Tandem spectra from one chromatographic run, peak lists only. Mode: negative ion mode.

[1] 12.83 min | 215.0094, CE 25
215.0092|100%; 215.1277|1%; 214.9598|1%; 215.0480|1%; 215.0574|1%

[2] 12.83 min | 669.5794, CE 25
301.2274|100%; 585.1718|36%; 346.7367|32%; 126.8894|28%

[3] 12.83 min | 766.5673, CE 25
115.9196|100%; 158.9746|82%; 303.2327|21%; 100.9324|8%; 283.2643|8%

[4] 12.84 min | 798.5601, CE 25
255.2325|100%; 730.5759|85%; 283.2642|53%; 115.9198|42%; 158.9745|33%; 301.2245|16%; 474.3402|8%; 101.0235|7%; 618.5894|7%; 385.4009|6%

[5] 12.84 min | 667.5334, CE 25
301.2338|100%; 621.6008|58%; 459.3549|34%; 449.6756|32%; 79.9864|31%

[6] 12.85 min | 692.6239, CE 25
646.6162|100%; 301.2090|13%; 84.0077|7%; 169.1392|5%; 203.8913|4%

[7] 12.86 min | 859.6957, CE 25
799.6694|100%; 168.0423|8%

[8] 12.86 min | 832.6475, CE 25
772.6442|100%; 832.6420|95%; 303.2326|80%; 281.2490|33%; 796.6704|19%; 546.3943|13%; 329.2492|13%; 301.2070|10%; 283.2657|8%; 168.0419|7%

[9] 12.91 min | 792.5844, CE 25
115.9197|100%; 158.9746|75%; 329.2481|8%; 100.9324|8%; 283.2643|6%

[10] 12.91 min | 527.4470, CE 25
527.4466|100%; 301.2101|6%; 289.1593|2%; 459.8647|2%

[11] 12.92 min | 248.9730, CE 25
248.9729|100%; 112.9846|6%; 154.9731|1%

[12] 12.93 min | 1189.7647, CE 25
152.9951|100%; 1189.7644|97%; 433.2367|41%; 279.2324|40%; 301.2256|25%; 78.9579|25%; 435.2523|25%; 281.2484|23%; 415.2252|20%; 697.4745|15%

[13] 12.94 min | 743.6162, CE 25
279.2330|100%; 280.2367|55%; 283.2640|46%; 301.2274|45%; 580.8558|41%; 176.8231|39%; 280.7776|37%; 471.3470|36%; 515.8141|36%; 83.9622|34%

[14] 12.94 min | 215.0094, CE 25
215.0093|100%; 215.1281|1%; 215.0580|1%; 215.0482|1%; 214.9606|1%

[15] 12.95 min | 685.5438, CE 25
283.2638|100%; 255.2328|93%; 639.6114|71%; 301.2424|33%; 301.2028|31%; 401.4218|19%; 110.9391|18%; 168.0521|18%; 205.7867|16%; 117.0354|16%

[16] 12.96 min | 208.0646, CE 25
208.0643|100%; 164.1073|2%; 138.1175|1%

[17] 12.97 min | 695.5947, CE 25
115.9198|100%; 411.1844|86%; 439.2169|69%; 301.2032|27%; 383.1894|25%; 301.2420|25%; 355.1586|21%; 279.2369|13%; 116.9281|13%; 242.7547|12%

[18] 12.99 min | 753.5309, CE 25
112.9846|100%; 158.8923|35%; 449.7634|7%; 504.8073|7%; 460.8022|7%; 168.0531|6%

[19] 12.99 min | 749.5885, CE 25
749.5879|100%; 705.5972|3%; 301.2266|1%; 342.3392|1%; 330.2493|1%; 707.5292|1%; 344.0166|1%; 174.9188|1%; 112.9843|1%; 101.1386|1%

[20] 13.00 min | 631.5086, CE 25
301.2102|100%; 301.2454|49%; 290.8522|40%; 157.1649|40%; 122.0117|39%

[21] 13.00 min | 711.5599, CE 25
665.6270|100%; 115.0198|80%; 301.2046|49%; 255.2333|32%; 342.8841|21%; 550.3379|20%; 537.7377|17%; 409.3817|16%

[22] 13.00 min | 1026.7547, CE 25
1026.7585|100%; 327.2325|79%; 283.2388|27%; 301.2212|21%; 281.2481|19%; 255.2327|15%; 716.5261|11%; 114.0825|7%; 856.8433|6%; 329.2494|6%

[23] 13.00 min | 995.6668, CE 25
112.9846|100%; 799.6704|23%; 180.9720|10%

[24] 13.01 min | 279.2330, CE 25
279.2327|100%; 82.0968|2%

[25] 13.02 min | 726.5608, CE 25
711.5360|100%; 726.5598|60%; 680.6199|57%; 696.5118|13%; 383.3549|6%; 219.0660|5%

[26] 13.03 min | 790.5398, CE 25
327.2328|100%; 283.2684|70%; 790.5454|60%; 480.3081|21%; 301.2345|19%; 703.5154|11%; 255.2323|9%; 579.6105|7%; 271.1216|7%; 200.2087|7%

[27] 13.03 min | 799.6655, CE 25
799.6694|100%; 168.0423|17%; 78.9578|5%; 199.9106|1%

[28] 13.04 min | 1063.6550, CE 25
112.9846|100%; 180.9727|14%; 248.9607|12%; 799.6671|5%

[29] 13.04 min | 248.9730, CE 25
248.9729|100%; 112.9846|2%

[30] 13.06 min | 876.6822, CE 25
799.6694|100%; 301.2380|17%; 808.6309|12%; 303.2296|12%; 282.8890|11%; 327.2322|10%; 614.4730|10%; 816.5456|10%; 82.1133|10%; 168.0562|10%

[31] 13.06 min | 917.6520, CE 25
102.9558|100%; 799.6689|38%; 301.2181|5%; 421.9482|4%

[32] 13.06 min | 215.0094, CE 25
215.0094|100%; 215.1279|1%; 215.0586|1%; 215.0485|1%

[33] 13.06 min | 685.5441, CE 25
301.2332|100%; 255.2332|48%; 283.2646|30%; 639.6171|21%

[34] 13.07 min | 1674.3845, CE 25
799.6702|100%; 800.6736|93%; 168.0426|7%; 78.9578|4%

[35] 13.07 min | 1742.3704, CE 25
112.9846|100%; 799.6683|37%; 800.6738|33%

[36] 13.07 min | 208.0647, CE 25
208.0644|100%; 164.1075|3%; 116.9277|2%

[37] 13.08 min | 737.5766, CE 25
301.2355|100%; 281.2461|48%; 115.0194|46%; 311.2960|36%; 457.0121|35%; 176.8772|35%; 159.0090|32%; 500.9210|31%; 301.3375|31%

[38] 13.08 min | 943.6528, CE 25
799.6712|100%; 112.9846|17%; 128.9587|16%; 168.0432|4%

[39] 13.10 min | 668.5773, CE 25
80.9905|100%; 157.1723|90%; 110.9361|85%; 99.9493|82%

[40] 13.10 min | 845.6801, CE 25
785.6542|100%; 301.2277|8%; 758.5753|5%

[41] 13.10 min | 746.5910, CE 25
112.9846|100%; 301.2236|11%; 327.2340|9%; 469.2010|8%; 141.9245|7%

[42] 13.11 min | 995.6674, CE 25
112.9846|100%; 799.6724|21%; 180.9721|9%; 301.2215|4%

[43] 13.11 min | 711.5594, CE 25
665.6281|100%; 301.2306|77%; 281.2484|67%; 283.2641|60%; 537.4212|28%; 288.9014|22%; 86.0218|21%; 87.0034|21%; 291.1498|21%

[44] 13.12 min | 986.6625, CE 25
115.9197|100%; 158.9746|73%; 100.9325|9%; 301.2136|5%

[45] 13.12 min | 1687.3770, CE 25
799.6700|100%; 800.6730|89%; 827.6834|9%; 826.6793|9%; 168.0428|6%; 78.9579|5%

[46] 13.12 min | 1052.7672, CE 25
1052.7689|100%; 327.2328|70%; 283.2704|34%; 301.2274|13%; 283.2370|10%; 742.5450|10%; 279.2308|6%; 229.1960|6%; 577.3485|5%; 116.9737|4%

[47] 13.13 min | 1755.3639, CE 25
112.9846|100%; 301.2322|13%; 799.6671|13%; 800.6714|10%; 113.3921|5%

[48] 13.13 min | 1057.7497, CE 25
281.2485|100%; 1057.7538|68%; 174.9556|60%; 279.2338|45%; 329.2488|35%; 255.2330|23%; 327.2309|21%; 749.0447|10%; 167.2098|9%

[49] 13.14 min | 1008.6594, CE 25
112.9846|100%; 180.9722|13%; 826.6782|10%; 279.2325|9%

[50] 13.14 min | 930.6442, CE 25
102.9558|100%; 112.9843|15%; 884.6052|11%; 301.2138|11%; 765.4580|4%; 291.7243|4%

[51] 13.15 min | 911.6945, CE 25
826.6771|100%; 84.0079|48%; 646.6143|40%; 101.0235|28%; 89.0232|27%; 83.0239|22%; 96.9591|20%; 113.0235|15%; 119.0343|10%; 179.0552|10%

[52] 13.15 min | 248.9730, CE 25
248.9729|100%; 112.9846|5%

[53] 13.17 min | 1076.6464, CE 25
112.9846|100%; 180.9726|14%; 248.9594|7%; 967.7394|6%; 618.2554|5%; 309.3668|5%; 279.9231|5%

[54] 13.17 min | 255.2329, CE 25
255.2327|100%; 237.1504|2%

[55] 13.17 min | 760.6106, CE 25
112.9846|100%; 139.0064|6%; 382.8445|6%; 390.0953|6%; 222.0347|6%; 192.9040|5%

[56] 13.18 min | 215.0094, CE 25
215.0092|100%; 215.1275|1%; 215.0587|1%; 215.0480|1%; 214.9611|1%; 214.9701|1%

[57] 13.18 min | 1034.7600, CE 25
1034.7625|100%; 279.2333|28%; 872.7119|24%; 280.2350|14%; 305.2487|14%; 78.9578|10%; 630.4924|8%; 281.2489|7%; 96.9683|7%; 306.2519|6%

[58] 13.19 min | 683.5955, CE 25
637.5946|100%; 301.2146|94%; 149.8964|36%; 164.0624|34%; 81.9318|34%; 361.1790|34%

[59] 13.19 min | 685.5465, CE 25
301.2129|100%; 100.9155|27%; 92.0084|25%; 149.1538|24%; 407.8302|23%

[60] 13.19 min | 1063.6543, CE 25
112.9847|100%; 180.9721|12%; 248.9605|10%; 301.2129|8%; 799.6735|5%

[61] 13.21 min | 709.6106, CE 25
301.2361|100%; 686.3652|33%; 663.6122|32%; 310.2541|29%; 109.9845|27%; 97.9566|24%

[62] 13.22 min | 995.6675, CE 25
112.9847|100%; 799.6723|23%; 180.9720|11%; 301.2292|9%; 279.2337|8%; 281.2501|6%

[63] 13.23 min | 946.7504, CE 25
946.7496|100%; 171.0051|12%; 301.2108|12%; 152.9949|8%; 704.5219|8%; 78.9577|5%; 112.9847|5%; 110.9389|4%; 77.9843|3%

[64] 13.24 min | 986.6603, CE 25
115.9195|100%; 158.9747|84%; 102.9558|79%; 236.1486|38%; 825.4019|37%; 110.9384|35%; 232.8805|35%; 194.1009|33%

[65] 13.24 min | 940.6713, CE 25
112.9845|100%; 236.1049|54%; 293.1761|47%; 221.1539|36%; 826.6680|13%; 848.6609|9%; 880.6829|5%; 220.1466|5%; 236.1296|4%

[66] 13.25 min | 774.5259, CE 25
126.9041|100%; 311.2953|7%; 301.2313|6%

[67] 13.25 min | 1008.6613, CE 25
112.9846|100%; 301.2093|17%; 279.2317|12%; 180.9723|10%; 280.2361|8%; 826.6861|8%; 291.7372|5%; 409.7958|5%; 338.0106|5%; 168.0350|5%

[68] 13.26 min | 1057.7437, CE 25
281.2487|100%; 1057.7526|71%; 327.2330|62%; 255.2315|32%; 174.9553|29%; 283.2436|21%; 301.2102|16%; 301.2463|10%; 358.3881|10%; 545.7271|9%

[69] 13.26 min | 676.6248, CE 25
301.2063|100%; 301.2428|96%; 381.6666|47%; 254.1547|43%

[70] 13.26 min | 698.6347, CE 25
652.6256|100%; 396.3847|16%; 408.3845|15%; 267.2331|9%; 353.3416|7%; 301.2154|7%

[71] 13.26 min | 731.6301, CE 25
84.0079|100%; 646.6167|37%; 83.0240|19%; 82.9530|6%; 301.2036|6%; 390.3765|6%

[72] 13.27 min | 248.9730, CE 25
248.9729|100%; 112.9846|8%

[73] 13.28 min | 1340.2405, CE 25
646.6152|100%; 301.2289|8%; 390.3710|5%

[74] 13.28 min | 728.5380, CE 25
80.9157|100%; 78.9177|10%; 281.2470|5%; 301.2279|4%; 682.6351|4%

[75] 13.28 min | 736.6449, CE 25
89.0233|100%; 88.0030|7%; 87.0078|7%; 301.2126|6%; 112.9845|4%

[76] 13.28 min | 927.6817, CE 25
112.9846|100%; 799.6696|21%; 791.5378|10%; 301.2202|8%

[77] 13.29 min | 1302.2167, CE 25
1302.2217|100%; 672.6110|11%; 1284.2072|3%; 301.2259|2%; 328.0789|2%; 162.1692|2%; 630.6020|2%; 610.5919|2%; 197.2479|2%; 179.9248|2%

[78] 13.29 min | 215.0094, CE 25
215.0094|100%; 215.1278|1%; 214.9603|1%; 215.0578|1%; 215.0482|1%

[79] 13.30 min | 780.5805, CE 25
115.9197|100%; 158.9746|72%; 100.9327|8%; 301.2276|5%

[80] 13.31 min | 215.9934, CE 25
215.9932|100%; 144.0082|2%

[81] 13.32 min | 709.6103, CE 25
87.0079|100%; 88.0030|56%; 301.2054|54%; 380.9959|31%; 141.8646|29%; 324.3619|28%

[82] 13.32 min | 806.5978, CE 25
115.9197|100%; 158.9747|79%; 100.9325|9%

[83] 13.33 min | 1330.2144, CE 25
230.1172|100%; 105.1254|94%; 492.9624|92%; 343.0782|88%; 303.7888|81%; 130.0878|76%

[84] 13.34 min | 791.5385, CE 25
791.5327|100%; 301.2218|77%; 327.2334|72%; 745.4959|43%; 328.2351|33%; 305.3358|22%; 88.0320|20%

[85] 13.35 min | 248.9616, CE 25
112.9846|100%

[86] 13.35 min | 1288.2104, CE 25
620.5974|100%; 621.6042|81%; 301.2350|46%; 1113.6281|42%; 904.8262|37%; 316.7688|34%; 695.1287|34%; 585.0568|33%; 792.2801|33%; 850.1343|32%

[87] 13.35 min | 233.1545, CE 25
233.1544|100%; 188.9428|12%; 159.0658|10%; 176.9420|8%; 116.9197|6%; 100.9247|6%; 97.0646|6%; 144.9518|4%; 145.9226|4%; 115.9194|3%

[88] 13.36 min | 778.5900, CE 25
113.9253|100%; 156.9801|95%; 255.2325|48%; 301.2235|19%; 718.5391|13%; 158.8920|11%; 112.9848|11%; 157.0500|10%; 98.9386|9%; 221.7724|8%

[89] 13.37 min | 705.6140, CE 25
84.0079|100%; 620.5984|51%; 83.0238|22%; 301.2251|15%; 82.9531|8%; 364.3565|6%; 153.9794|6%; 323.2943|5%; 104.9716|5%

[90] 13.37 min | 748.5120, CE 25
126.9040|100%; 301.2369|7%

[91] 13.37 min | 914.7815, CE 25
279.2330|100%; 102.9557|93%; 293.1764|69%; 854.6638|68%; 236.1052|63%; 221.1541|40%; 367.3580|33%; 301.2122|21%; 868.5928|8%; 281.2482|6%

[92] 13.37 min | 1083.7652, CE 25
279.2327|100%; 327.2333|65%; 1083.7635|61%; 301.2191|24%; 283.2407|18%; 283.2686|12%; 110.9461|8%; 389.0535|8%; 591.2853|8%; 948.5076|8%

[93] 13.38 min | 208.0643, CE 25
208.0645|100%; 164.1074|4%; 164.0695|3%

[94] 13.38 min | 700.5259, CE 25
78.9178|100%; 654.6292|6%

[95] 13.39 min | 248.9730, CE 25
248.9730|100%; 112.9847|7%

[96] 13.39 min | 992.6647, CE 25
112.9846|100%; 180.9725|12%

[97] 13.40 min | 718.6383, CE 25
672.6287|100%; 682.6385|21%; 416.3905|10%; 301.2295|9%; 96.0080|6%; 418.4050|5%; 255.2315|5%; 96.9590|5%

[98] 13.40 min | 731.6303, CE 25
84.0079|100%; 646.6162|33%; 301.2398|25%; 301.2006|18%; 83.0240|17%; 685.6524|13%; 144.9038|11%; 510.2551|11%; 393.1377|10%; 714.6705|10%

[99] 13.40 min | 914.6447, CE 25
102.9557|100%; 279.2324|72%; 854.6624|51%; 236.1050|46%; 293.1766|43%; 367.3586|31%; 221.1539|26%; 868.6054|7%; 265.1476|7%; 592.4295|6%

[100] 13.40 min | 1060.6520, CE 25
112.9846|100%; 279.2336|14%; 331.2644|13%; 281.2497|11%; 282.2535|9%; 180.9733|9%; 332.2689|8%; 144.9039|7%; 280.2375|6%; 746.5215|6%

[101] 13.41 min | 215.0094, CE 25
215.0093|100%; 215.1273|1%; 214.9597|1%; 215.0575|1%; 215.0484|1%

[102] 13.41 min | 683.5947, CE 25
301.2355|100%; 427.3963|38%; 385.9123|34%

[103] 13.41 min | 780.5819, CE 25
115.9197|100%; 158.9747|80%; 100.9324|8%

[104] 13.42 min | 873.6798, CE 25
813.6860|100%; 827.6837|7%; 168.0427|7%

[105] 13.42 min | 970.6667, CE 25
115.9197|100%; 158.9746|74%; 100.9325|7%; 301.2067|6%

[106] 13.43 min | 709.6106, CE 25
87.0077|100%; 301.2368|91%; 301.2003|81%; 555.6854|50%; 362.7970|42%

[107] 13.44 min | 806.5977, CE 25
115.9197|100%; 158.9747|75%; 100.9326|9%

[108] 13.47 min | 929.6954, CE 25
112.9846|100%; 801.6804|23%; 281.2489|7%; 144.9040|5%; 280.8021|5%; 108.9992|4%; 197.2272|4%; 384.0299|4%

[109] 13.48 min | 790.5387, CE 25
327.2322|100%; 790.5315|52%; 283.2645|48%; 480.3078|20%; 283.2369|17%; 703.5193|11%; 99.0444|10%; 598.3151|9%; 230.9816|9%; 100.8655|9%

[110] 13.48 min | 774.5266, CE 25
126.9040|100%; 327.2313|5%

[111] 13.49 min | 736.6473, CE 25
89.0233|100%; 112.9845|45%; 301.2063|13%; 301.2439|11%; 87.0079|10%; 252.2043|6%; 139.0823|6%

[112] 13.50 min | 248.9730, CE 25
248.9729|100%; 112.9846|5%

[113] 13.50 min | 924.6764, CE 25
112.9846|100%; 301.2309|10%; 856.5158|6%; 793.3082|4%; 301.1931|4%; 152.9939|4%

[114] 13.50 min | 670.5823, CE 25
624.5814|100%; 336.3283|39%; 559.0978|35%; 132.8545|31%

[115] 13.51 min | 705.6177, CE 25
84.0077|100%; 620.6000|65%; 351.0091|50%; 242.8155|46%; 268.7513|46%; 301.2193|44%

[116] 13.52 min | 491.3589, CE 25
144.9133|100%; 239.9250|99%; 80.0262|84%; 164.9925|75%

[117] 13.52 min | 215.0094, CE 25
215.0092|100%; 215.1277|1%; 214.9601|1%; 215.0576|1%; 215.0481|1%

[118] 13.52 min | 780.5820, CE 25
115.9196|100%; 158.9747|75%; 100.9324|7%; 301.2107|7%

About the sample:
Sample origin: Mus musculus
Instrument: Thermo Q Exactive Plus Orbitrap
Preparation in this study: Liver lipids extracted by MTBE/methanol/water, dried under nitrogen; reversed-phase C18 UPLC; Q Exactive Plus, positive and negative ESI, MS1 200-1800, HCD MS2; LipidSearch identification.
Sample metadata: treatment: 24 h fasting then N-acetylcysteine; method: negative mode, reversed phase C18; time: 3 h NAC; genotype: wild type; material: liver
Project: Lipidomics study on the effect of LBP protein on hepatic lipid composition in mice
